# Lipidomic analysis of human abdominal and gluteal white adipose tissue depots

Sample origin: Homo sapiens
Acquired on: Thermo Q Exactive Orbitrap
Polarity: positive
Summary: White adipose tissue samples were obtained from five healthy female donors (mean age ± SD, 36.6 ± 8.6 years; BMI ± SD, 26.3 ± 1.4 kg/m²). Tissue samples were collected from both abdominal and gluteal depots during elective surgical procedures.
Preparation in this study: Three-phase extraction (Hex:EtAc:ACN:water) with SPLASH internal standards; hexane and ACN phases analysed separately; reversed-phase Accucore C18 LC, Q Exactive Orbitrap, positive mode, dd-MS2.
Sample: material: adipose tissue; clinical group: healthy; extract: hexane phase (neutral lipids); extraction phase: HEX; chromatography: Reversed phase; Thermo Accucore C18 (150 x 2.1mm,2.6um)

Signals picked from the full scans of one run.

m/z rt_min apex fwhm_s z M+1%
975.872 25.17 5.1e5 14 1 79
1159.059 25.17 5.0e5 19 1 82
634.878 25.17 4.4e5 157 - -
1164.014 25.17 2.8e5 16 1 75
658.511 25.17 1.8e5 517 - -
828.811 25.17 1.3e5 85 - -
897.826 25.22 1.8e6 16 1 62
969.826 25.22 4.8e5 14 1 66
877.728 25.22 3.9e5 392 1 69
586.542 25.22 2.7e5 580 1 51
828.715 25.22 2.2e5 352 - -
903.746 25.22 2.1e5 352 - -
343.132 25.22 2.0e5 216 - -
431.918 25.22 1.3e5 107 - -
709.827 25.22 1.3e5 115 - -
308.280 25.26 1.4e5 461 - -
920.864 25.31 6.9e5 16 1 55
925.815 25.31 2.2e5 22 - -
989.013 25.35 1.8e5 11 - -
1061.870 25.40 3.7e5 16 1 70
932.903 25.40 3.3e5 16 1 66
1018.963 25.40 2.9e5 16 - -
1133.045 25.40 2.8e5 19 - -
425.135 25.40 1.8e5 214 - -
432.333 25.40 1.3e5 30 - -
401.218 25.40 1.3e5 19 - -
977.888 25.44 1.2e6 16 1 71
1028.958 25.44 5.0e5 22 1 72
998.948 25.44 2.1e5 14 - -
558.511 25.44 1.5e5 477 - -
340.294 25.44 1.3e5 439 - -
576.508 25.44 1.1e5 19 - -
479.263 25.44 1.1e5 24 - -
364.343 25.49 1.4e5 426 - -
866.855 25.54 5.6e5 16 1 66
436.343 25.54 5.1e5 233 1 34
871.810 25.54 3.8e5 16 1 63
927.836 25.58 5.8e5 41 - -
358.202 25.58 1.3e5 74 - -
769.712 25.58 1.2e5 208 - -
